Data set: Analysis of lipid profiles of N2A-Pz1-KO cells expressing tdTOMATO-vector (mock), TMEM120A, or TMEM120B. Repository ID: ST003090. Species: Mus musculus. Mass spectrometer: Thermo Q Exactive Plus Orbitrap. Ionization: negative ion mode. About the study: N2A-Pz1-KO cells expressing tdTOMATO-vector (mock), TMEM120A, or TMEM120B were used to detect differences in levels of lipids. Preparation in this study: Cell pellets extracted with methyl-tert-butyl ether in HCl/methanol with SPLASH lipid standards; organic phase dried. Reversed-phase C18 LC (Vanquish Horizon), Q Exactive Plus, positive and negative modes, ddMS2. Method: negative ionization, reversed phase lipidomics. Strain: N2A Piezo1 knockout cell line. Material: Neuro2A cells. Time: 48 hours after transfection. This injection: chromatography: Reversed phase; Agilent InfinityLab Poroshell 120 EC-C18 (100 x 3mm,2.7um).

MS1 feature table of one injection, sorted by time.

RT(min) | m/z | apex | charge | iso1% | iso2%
9.30 | 1000.5524 | 1.0e5 | - | - | -
9.30 | 710.3660 | 6.1e4 | - | - | -
9.32 | 488.2779 | 5.5e5 | 1 | 36 | -
9.32 | 339.2902 | 1.5e5 | - | - | -
9.32 | 260.0452 | 1.2e5 | - | - | -
9.32 | 267.1601 | 1.2e5 | - | - | -
9.32 | 552.2935 | 7.4e4 | - | - | -
9.33 | 669.3975 | 7.8e4 | - | - | -
9.34 | 251.1652 | 1.1e5 | - | - | -
9.34 | 365.1653 | 9.3e4 | - | - | -
9.34 | 297.0047 | 6.8e4 | - | - | -
9.36 | 217.0347 | 5.6e5 | - | - | -
9.36 | 1077.6170 | 1.4e5 | - | - | -
9.36 | 1004.5829 | 7.1e4 | - | - | -
9.37 | 995.6135 | 5.0e5 | - | - | -
9.37 | 554.3222 | 1.9e5 | - | - | -
9.37 | 469.2933 | 1.1e5 | - | - | -
9.37 | 526.3506 | 1.0e5 | - | - | -
9.37 | 698.3653 | 9.5e4 | - | - | -
9.37 | 882.3616 | 7.7e4 | - | - | -
9.37 | 704.3379 | 7.6e4 | - | - | -
9.37 | 233.0452 | 6.1e4 | - | - | -
9.39 | 718.3532 | 4.9e5 | 1 | 36 | -
9.39 | 800.3572 | 1.6e5 | 1 | 48 | -
9.39 | 523.3038 | 6.7e4 | - | - | -
9.40 | 971.6143 | 3.8e5 | 1 | 54 | -
9.40 | 530.3013 | 2.7e5 | 1 | 18 | 31
9.40 | 557.3206 | 2.4e5 | 1 | 37 | -
9.40 | 211.1703 | 1.6e5 | - | - | -
9.40 | 622.3339 | 1.4e5 | - | - | -
9.40 | 630.3685 | 1.1e5 | - | - | -
9.40 | 599.3412 | 1.1e5 | - | - | -
9.40 | 818.3096 | 8.2e4 | - | - | -
9.40 | 505.3023 | 8.0e4 | - | - | -
9.41 | 997.6294 | 4.1e5 | 1 | 73 | -
9.41 | 616.3618 | 3.1e5 | - | - | -
9.41 | 281.2484 | 2.1e5 | - | - | -
9.41 | 1131.6842 | 1.9e5 | - | - | -
9.41 | 396.2599 | 1.7e5 | - | - | -
9.41 | 1095.6594 | 1.5e5 | - | - | -
9.41 | 428.3380 | 1.2e5 | - | - | -
9.41 | 729.3839 | 1.2e5 | - | - | -
9.41 | 1176.6570 | 9.7e4 | 1 | 68 | -
9.41 | 697.3580 | 9.6e4 | - | - | -
9.41 | 485.0683 | 9.0e4 | - | - | -
9.41 | 311.2589 | 7.8e4 | - | - | -
9.41 | 553.9290 | 7.0e4 | - | - | -
9.41 | 554.7604 | 6.8e4 | - | - | -
9.43 | 579.3069 | 1.5e5 | 1 | 46 | -
9.43 | 403.2679 | 1.5e5 | - | - | -
9.43 | 640.3465 | 1.1e5 | - | - | -
9.43 | 485.2670 | 9.1e4 | - | - | -
9.43 | 365.2345 | 7.1e4 | - | - | -
9.43 | 457.3645 | 6.4e4 | - | - | -
9.43 | 584.3725 | 6.4e4 | - | - | -
9.43 | 712.3364 | 6.2e4 | - | - | -
9.43 | 612.3049 | 6.0e4 | - | - | -
9.44 | 681.3245 | 5.4e5 | 1 | 39 | -
9.44 | 554.3283 | 2.4e5 | - | - | -
9.44 | 1157.6985 | 2.3e5 | 1 | 56 | -
9.44 | 223.1703 | 1.9e5 | - | - | -
9.44 | 649.3354 | 1.3e5 | - | - | -
9.44 | 257.2122 | 1.3e5 | - | - | -
9.44 | 686.3660 | 1.1e5 | - | - | -
9.44 | 1239.7025 | 1.1e5 | 1 | 61 | -
9.44 | 313.2383 | 1.0e5 | - | - | -
9.44 | 497.1672 | 8.1e4 | - | - | -
9.44 | 652.3823 | 6.6e4 | - | - | -
9.45 | 1021.6286 | 5.8e5 | 1 | 42 | -
9.45 | 608.2963 | 5.6e5 | 1 | 28 | -
9.45 | 1047.6435 | 3.4e5 | - | - | -
9.45 | 1120.6711 | 2.7e5 | 1 | 46 | 29
9.45 | 1094.6564 | 2.2e5 | - | - | -
9.45 | 401.1420 | 2.1e5 | - | - | -
9.45 | 578.3106 | 1.2e5 | - | - | -
9.45 | 763.3284 | 1.2e5 | - | - | -
9.45 | 319.2102 | 1.2e5 | - | - | -
9.45 | 405.1362 | 7.1e4 | - | - | -
9.45 | 580.8053 | 6.9e4 | - | - | -
9.45 | 568.3521 | 6.1e4 | - | - | -
9.47 | 1045.6499 | 1.6e5 | - | - | -
9.47 | 721.5227 | 1.4e5 | - | - | -
9.47 | 1103.6319 | 1.4e5 | 1 | 65 | -
9.47 | 628.2840 | 1.1e5 | - | - | -
9.47 | 1132.6871 | 1.0e5 | - | - | -
9.47 | 1597.0366 | 6.4e4 | - | - | -
9.48 | 304.1983 | 5.0e5 | 1 | 20 | 34
9.48 | 261.1878 | 4.3e5 | 1 | 21 | -
9.48 | 694.5036 | 2.8e5 | 1 | 47 | -
9.48 | 295.1581 | 1.8e5 | - | - | -
9.48 | 1019.6346 | 1.6e5 | 1 | 92 | -
9.48 | 412.3430 | 1.2e5 | - | - | -
9.48 | 464.1379 | 1.1e5 | - | - | -
9.48 | 399.3478 | 1.1e5 | - | - | -
9.48 | 399.2558 | 1.1e5 | - | - | -
9.48 | 690.3011 | 1.1e5 | - | - | -
9.48 | 211.0976 | 9.5e4 | - | - | -
9.48 | 284.1477 | 9.3e4 | - | - | -
9.48 | 1078.7077 | 8.4e4 | - | - | -
9.48 | 802.5235 | 7.6e4 | - | - | -
9.48 | 402.2714 | 7.1e4 | - | - | -
9.48 | 361.2744 | 6.5e4 | - | - | -
9.48 | 293.2120 | 6.4e4 | - | - | -
9.48 | 1129.6469 | 6.0e4 | - | - | -
9.50 | 546.2808 | 4.3e5 | - | - | -
9.50 | 403.1391 | 2.5e5 | - | - | -
9.50 | 363.1762 | 2.2e5 | - | - | -
9.50 | 260.1914 | 1.3e5 | - | - | -
9.50 | 439.1160 | 1.2e5 | - | - | -
9.50 | 783.4323 | 9.2e4 | - | - | -
9.50 | 422.2756 | 8.7e4 | - | - | -
9.50 | 1041.6160 | 7.6e4 | - | - | -
9.50 | 225.1496 | 7.3e4 | - | - | -
9.51 | 461.2671 | 2.6e5 | 1 | 36 | -
9.51 | 534.2808 | 1.7e5 | 1 | 53 | -
9.51 | 1046.6534 | 1.1e5 | - | - | -
9.51 | 947.6145 | 1.1e5 | - | - | -
9.51 | 445.1792 | 6.8e4 | - | - | -
9.52 | 720.5191 | 2.7e5 | - | - | -
9.52 | 538.3143 | 2.0e5 | 1 | 35 | -
9.52 | 574.3149 | 1.7e5 | - | - | -
9.52 | 466.1346 | 1.6e5 | - | - | -
9.52 | 467.2777 | 1.5e5 | 1 | 39 | -
9.52 | 548.4162 | 1.2e5 | - | - | -
9.52 | 1078.6243 | 1.1e5 | - | - | -
9.52 | 617.3653 | 1.1e5 | - | - | -
9.52 | 303.2018 | 8.7e4 | - | - | -
9.52 | 514.2933 | 8.6e4 | - | - | -
9.52 | 388.1552 | 6.5e4 | - | - | -
9.54 | 727.3682 | 1.4e5 | - | - | -
9.54 | 769.4167 | 1.4e5 | - | - | -
9.54 | 443.2627 | 1.3e5 | - | - | -
9.54 | 606.3673 | 1.2e5 | - | - | -
9.54 | 1079.6317 | 1.2e5 | - | - | -
9.54 | 259.1914 | 1.2e5 | - | - | -
9.54 | 339.2539 | 6.7e4 | - | - | -
9.54 | 619.2898 | 6.0e4 | - | - | -
9.55 | 737.3884 | 2.6e5 | 1 | 35 | -
9.55 | 201.1746 | 2.0e5 | - | - | -
9.55 | 547.2841 | 1.3e5 | - | - | -
9.55 | 592.3614 | 1.2e5 | - | - | -
9.55 | 273.9764 | 8.8e4 | - | - | -
9.55 | 666.3615 | 7.5e4 | - | - | -
9.55 | 229.1808 | 6.9e4 | - | - | -
9.55 | 371.1937 | 6.3e4 | - | - | -
9.57 | 1005.5978 | 2.8e5 | 1 | 68 | -
9.57 | 281.2487 | 2.3e5 | - | - | -
9.57 | 266.1511 | 1.7e5 | - | - | -
9.57 | 1003.6042 | 1.3e5 | - | - | -
9.57 | 369.1967 | 1.2e5 | - | - | -
9.57 | 1055.6313 | 1.1e5 | - | - | -
9.57 | 955.5837 | 1.0e5 | - | - | -
9.57 | 241.1809 | 6.7e4 | - | - | -
9.58 | 554.3107 | 1.5e5 | - | - | -
9.58 | 235.1703 | 1.3e5 | - | - | -
9.58 | 356.1866 | 1.1e5 | - | - | -
9.58 | 470.2546 | 1.1e5 | - | - | -
9.58 | 263.1834 | 8.4e4 | - | - | -
9.58 | 828.4892 | 7.4e4 | - | - | -
9.58 | 1029.5960 | 6.2e4 | - | - | -
9.58 | 221.0259 | 6.1e4 | - | - | -
9.59 | 1048.6475 | 1.7e5 | - | - | -
9.59 | 250.9759 | 1.5e5 | - | - | -
9.59 | 501.3065 | 1.2e5 | - | - | -
9.59 | 377.2270 | 1.1e5 | - | - | -
9.59 | 396.2157 | 1.1e5 | - | - | -
9.59 | 678.3405 | 9.1e4 | - | - | -
9.59 | 1080.6354 | 7.2e4 | - | - | -
9.59 | 253.1445 | 6.4e4 | - | - | -
9.61 | 478.2753 | 3.9e5 | - | - | -
9.61 | 586.3990 | 3.5e5 | - | - | -
9.61 | 664.4187 | 2.2e5 | 1 | 60 | -
9.61 | 375.2366 | 1.7e5 | - | - | -
9.61 | 1105.6477 | 1.3e5 | - | - | -
9.61 | 580.8052 | 1.1e5 | - | - | -
9.61 | 724.3811 | 9.4e4 | - | - | -
9.61 | 584.3396 | 8.7e4 | - | - | -
9.61 | 261.0243 | 6.2e4 | - | - | -
9.62 | 669.4082 | 2.4e5 | 1 | 36 | -
9.62 | 421.2723 | 2.4e5 | - | - | -
9.62 | 1108.7567 | 2.1e5 | 1 | 66 | -
9.62 | 648.3494 | 1.7e5 | - | - | -
9.62 | 502.2706 | 1.2e5 | - | - | -
9.62 | 285.2434 | 1.1e5 | - | - | -
9.62 | 513.3687 | 9.6e4 | - | - | -
9.62 | 483.2620 | 8.8e4 | - | - | -
9.62 | 282.2518 | 8.6e4 | - | - | -
9.62 | 311.2227 | 8.4e4 | - | - | -
9.62 | 727.4606 | 6.9e4 | - | - | -
9.62 | 1185.7195 | 6.6e4 | - | - | -
9.62 | 518.4058 | 6.0e4 | - | - | -
9.64 | 642.3772 | 4.1e5 | 1 | 32 | -
9.64 | 556.3174 | 2.6e5 | - | - | -
9.64 | 1183.7143 | 2.5e5 | - | - | -
9.64 | 709.4303 | 1.5e5 | - | - | -
9.64 | 249.1495 | 8.5e4 | - | - | -
9.64 | 583.3248 | 7.7e4 | - | - | -
9.64 | 1623.0523 | 7.3e4 | 1 | 88 | -
9.64 | 255.1601 | 6.5e4 | - | - | -
9.65 | 489.2772 | 4.9e5 | 1 | 34 | -
9.65 | 580.3857 | 4.4e5 | 1 | 27 | -
9.65 | 558.3144 | 1.4e5 | - | - | -
9.65 | 798.4511 | 1.3e5 | - | - | -
9.65 | 638.3200 | 1.1e5 | - | - | -
9.65 | 579.9177 | 1.1e5 | - | - | -
9.65 | 1265.7182 | 9.7e4 | - | - | -
9.65 | 730.3533 | 7.4e4 | - | - | -
9.65 | 213.1496 | 7.0e4 | - | - | -
9.66 | 744.3686 | 5.7e5 | 1 | 45 | 12
9.66 | 361.2594 | 2.7e5 | - | - | -
9.66 | 826.3724 | 1.9e5 | 1 | 42 | -
9.66 | 573.3902 | 1.1e5 | - | - | -
9.66 | 1083.6556 | 8.2e4 | - | - | -
9.68 | 217.0030 | 5.8e5 | - | - | -
9.68 | 583.3361 | 2.4e5 | - | - | -
9.68 | 726.4570 | 1.4e5 | - | - | -
9.68 | 627.3417 | 1.2e5 | - | - | -
9.68 | 288.0305 | 9.6e4 | - | - | -
9.68 | 908.3765 | 7.8e4 | - | - | -
9.68 | 738.3511 | 6.8e4 | - | - | -
9.68 | 325.2746 | 6.6e4 | - | - | -
9.68 | 232.0488 | 6.3e4 | - | - | -
9.69 | 797.4474 | 2.4e5 | - | - | -
9.69 | 1184.7169 | 1.8e5 | - | - | -
9.69 | 666.2994 | 1.3e5 | - | - | -
9.69 | 584.3731 | 9.7e4 | - | - | -
9.69 | 229.9694 | 8.5e4 | - | - | -
9.69 | 233.0452 | 8.2e4 | - | - | -
9.69 | 293.1792 | 8.1e4 | - | - | -
9.69 | 565.3116 | 7.6e4 | - | - | -
9.69 | 432.8677 | 6.2e4 | - | - | -
9.69 | 253.2172 | 6.2e4 | - | - | -
9.71 | 227.0540 | 4.7e5 | - | - | -
9.71 | 1163.6497 | 1.7e5 | - | - | -
9.71 | 1521.9924 | 1.0e5 | - | - | -
9.72 | 551.3179 | 2.2e5 | - | - | -
9.72 | 576.2709 | 1.5e5 | - | - | -
9.72 | 756.4693 | 8.1e4 | - | - | -
9.72 | 685.2014 | 7.4e4 | - | - | -
9.72 | 710.4335 | 6.5e4 | - | - | -
9.72 | 478.2547 | 6.2e4 | - | - | -
9.73 | 1081.6492 | 3.6e5 | 1 | 61 | -
9.73 | 538.3510 | 2.0e5 | - | - | -
9.73 | 477.9624 | 1.6e5 | 1 | 39 | -
9.73 | 502.2734 | 1.0e5 | - | - | -
9.73 | 722.4253 | 9.5e4 | - | - | -
9.73 | 506.2886 | 8.6e4 | - | - | -
9.73 | 1106.6512 | 8.4e4 | - | - | -
9.73 | 654.3622 | 7.1e4 | - | - | -
9.75 | 227.1289 | 3.6e5 | - | - | -
9.75 | 281.2488 | 2.8e5 | - | - | -
9.75 | 562.3033 | 2.5e5 | - | - | -
9.75 | 438.2708 | 2.4e5 | - | - | -
9.75 | 1007.6137 | 2.2e5 | 1 | 60 | -
9.75 | 1006.6889 | 2.1e5 | 1 | 69 | -
9.75 | 1061.5820 | 2.0e5 | 1 | 48 | -
9.75 | 522.3000 | 1.8e5 | - | - | -
9.75 | 1478.9437 | 1.4e5 | 1 | 85 | 54
9.75 | 541.2891 | 1.4e5 | - | - | -
9.75 | 566.3078 | 1.4e5 | - | - | -
9.75 | 506.3066 | 1.2e5 | - | - | -
9.75 | 641.5216 | 1.2e5 | - | - | -
9.75 | 1245.6531 | 8.6e4 | - | - | -
9.75 | 1500.9245 | 8.1e4 | 1 | 148 | 98
9.75 | 576.2607 | 7.7e4 | - | - | -
9.75 | 578.2192 | 7.7e4 | - | - | -
9.75 | 690.4359 | 7.4e4 | - | - | -
9.75 | 1085.5837 | 7.3e4 | - | - | -
9.75 | 1582.9236 | 6.9e4 | - | - | -
9.75 | 237.1859 | 6.3e4 | - | - | -
9.75 | 341.1954 | 6.3e4 | - | - | -
9.76 | 537.3191 | 4.4e5 | 1 | 30 | -
9.76 | 563.2714 | 2.7e5 | 1 | 27 | -
9.76 | 1003.5800 | 2.5e5 | 1 | 40 | -
9.76 | 643.3034 | 2.3e5 | - | - | -
9.76 | 1436.8989 | 1.6e5 | - | - | -
9.76 | 536.2519 | 1.1e5 | - | - | -
9.76 | 484.3310 | 1.0e5 | - | - | -
9.76 | 1458.8802 | 7.3e4 | 1 | 101 | 103
9.76 | 916.5712 | 7.3e4 | - | - | -
9.76 | 387.2902 | 6.9e4 | - | - | -
9.76 | 602.2738 | 6.9e4 | - | - | -
9.76 | 508.3042 | 6.6e4 | - | - | -
9.77 | 478.3080 | 6.3e5 | 1 | 29 | -
9.77 | 478.6246 | 1.8e5 | 1 | 26 | -
9.77 | 477.9579 | 1.5e5 | 1 | 43 | -
9.77 | 618.2890 | 1.5e5 | - | - | -
9.77 | 479.3127 | 1.2e5 | - | - | -
9.77 | 1164.6534 | 1.0e5 | - | - | -
9.77 | 1049.6547 | 9.3e4 | 1 | 90 | -
9.77 | 278.1760 | 8.3e4 | - | - | -
9.77 | 233.0453 | 8.1e4 | - | - | -
9.77 | 435.2754 | 8.0e4 | - | - | -
9.79 | 478.3280 | 1.1e5 | - | - | -
9.79 | 636.2828 | 9.7e4 | - | - | -
9.79 | 432.2459 | 9.1e4 | - | - | -
9.79 | 965.6454 | 7.1e4 | - | - | -
9.79 | 626.2746 | 6.2e4 | - | - | -
9.80 | 211.1339 | 4.9e5 | - | - | -
9.80 | 630.3776 | 4.9e5 | 1 | 43 | -
9.80 | 1061.7170 | 2.2e5 | 1 | 47 | 23
9.80 | 433.2421 | 2.1e5 | - | - | -
9.80 | 1041.6524 | 1.5e5 | 1 | 88 | -
9.80 | 622.3127 | 1.5e5 | - | - | -
9.80 | 466.3182 | 1.3e5 | - | - | -
9.82 | 526.3511 | 3.0e5 | - | - | -
9.82 | 704.3743 | 2.2e5 | 1 | 41 | -
9.82 | 226.0577 | 2.1e5 | - | - | -
9.82 | 651.3509 | 1.6e5 | 1 | 49 | -
9.82 | 478.6302 | 1.2e5 | - | - | -
9.82 | 752.4743 | 1.0e5 | - | - | -
9.82 | 1022.7260 | 8.2e4 | - | - | -
9.82 | 1143.5862 | 7.5e4 | - | - | -
9.83 | 647.5579 | 1.2e5 | - | - | -
9.83 | 451.2826 | 1.1e5 | - | - | -
9.83 | 516.3222 | 1.0e5 | - | - | -
9.83 | 682.3947 | 6.6e4 | - | - | -
9.84 | 510.3199 | 4.5e5 | 1 | 24 | -
9.84 | 623.3738 | 3.0e5 | - | - | -
9.84 | 698.4262 | 9.1e4 | - | - | -
9.84 | 708.4467 | 9.1e4 | - | - | -
9.86 | 568.3619 | 6.1e5 | 1 | 25 | 11
9.86 | 227.2017 | 5.0e5 | - | - | -
9.86 | 271.2278 | 4.8e5 | 1 | 19 | -
9.86 | 1021.7227 | 1.4e5 | - | - | -
9.86 | 1033.6866 | 1.1e5 | 1 | 68 | -
9.86 | 983.6509 | 1.1e5 | 1 | 58 | -
9.86 | 464.2865 | 9.9e4 | - | - | -
9.86 | 608.3546 | 7.0e4 | - | - | -
9.86 | 385.2381 | 6.3e4 | - | - | -
9.87 | 712.4414 | 3.1e5 | 1 | 40 | -
9.87 | 724.3039 | 2.8e5 | 1 | 34 | -
9.87 | 466.3302 | 2.7e5 | - | - | -
9.87 | 1029.5951 | 7.6e4 | - | - | -
9.87 | 313.0785 | 7.2e4 | - | - | -
9.87 | 704.3168 | 6.8e4 | - | - | -
9.87 | 315.2347 | 6.4e4 | - | - | -
9.89 | 576.3305 | 2.0e5 | 1 | 36 | -
9.89 | 777.4216 | 1.7e5 | 1 | 42 | -
9.89 | 602.3823 | 1.3e5 | - | - | -
9.89 | 806.3079 | 1.0e5 | - | - | -
9.89 | 451.3426 | 7.3e4 | - | - | -
9.89 | 1009.6658 | 6.9e4 | - | - | -
9.89 | 382.2962 | 6.7e4 | - | - | -
9.89 | 616.3621 | 6.3e4 | - | - | -
9.89 | 223.0283 | 6.3e4 | - | - | -
9.90 | 436.2833 | 4.7e5 | 1 | 34 | -
9.90 | 463.2830 | 3.5e5 | - | - | -
9.90 | 220.0277 | 2.4e5 | - | - | -
9.90 | 421.3171 | 1.6e5 | - | - | -
9.90 | 239.0597 | 1.4e5 | - | - | -
9.90 | 466.3198 | 1.2e5 | 1 | 38 | -
9.90 | 786.3785 | 9.8e4 | - | - | -
9.90 | 527.3544 | 8.5e4 | - | - | -
9.90 | 644.3048 | 7.2e4 | - | - | -
9.90 | 613.3359 | 6.1e4 | - | - | -
9.91 | 486.8973 | 7.8e4 | - | - | -
9.91 | 233.0816 | 6.8e4 | - | - | -
9.93 | 387.2751 | 4.3e5 | 1 | 25 | -
9.93 | 432.3696 | 1.0e5 | - | - | -
9.93 | 697.4128 | 8.5e4 | - | - | -
9.94 | 217.0347 | 5.4e5 | - | - | -
9.94 | 610.3129 | 3.7e5 | 1 | 28 | -
9.94 | 983.6103 | 1.4e5 | 1 | 54 | -
9.94 | 917.6028 | 6.5e4 | - | - | -
9.96 | 520.3018 | 2.6e5 | 1 | 34 | -
9.97 | 512.3354 | 3.9e5 | 1 | 27 | -
9.97 | 696.4093 | 2.2e5 | - | - | -
9.98 | 466.2940 | 1.6e5 | - | - | -
9.98 | 692.3171 | 1.3e5 | 1 | 30 | -
9.98 | 688.3823 | 1.2e5 | - | - | -
9.98 | 985.6664 | 1.1e5 | 1 | 61 | -
9.98 | 602.3048 | 8.0e4 | - | - | -
10.00 | 349.2417 | 1.5e5 | 1 | 31 | -
10.00 | 399.3227 | 1.1e5 | - | - | -
10.03 | 516.3093 | 4.0e5 | 1 | 28 | -
10.03 | 730.3898 | 1.6e5 | 1 | 34 | -
10.03 | 726.4574 | 1.1e5 | 1 | 53 | -
10.04 | 594.3774 | 5.6e5 | 1 | 33 | -
10.04 | 785.4481 | 9.1e4 | - | - | -
10.04 | 650.4401 | 9.1e4 | 1 | 39 | -
10.04 | 722.4242 | 8.4e4 | 1 | 50 | -
10.04 | 812.3941 | 8.2e4 | - | - | -
10.04 | 492.3457 | 8.1e4 | - | - | -
10.05 | 227.2017 | 6.6e5 | - | - | -
10.07 | 640.4195 | 6.0e5 | 1 | 38 | 11
10.07 | 648.3858 | 4.2e5 | 1 | 37 | 8
10.07 | 448.3200 | 7.2e4 | - | - | -
10.08 | 309.2435 | 3.2e5 | 1 | 21 | -
10.08 | 669.3187 | 9.2e4 | - | - | -
10.11 | 552.3666 | 1.1e5 | - | - | -
10.11 | 1009.6297 | 7.0e4 | 1 | 64 | -
10.11 | 650.4039 | 6.6e4 | - | - | -
10.11 | 636.3879 | 6.5e4 | - | - | -
10.12 | 463.3277 | 5.9e5 | 1 | 24 | 3
10.12 | 771.4326 | 3.2e5 | 1 | 43 | -
10.12 | 389.2697 | 1.9e5 | 1 | 22 | -
10.12 | 235.0225 | 1.6e5 | - | - | -
10.12 | 462.2995 | 1.2e5 | - | - | -
10.12 | 825.4794 | 1.1e5 | 1 | 54 | -
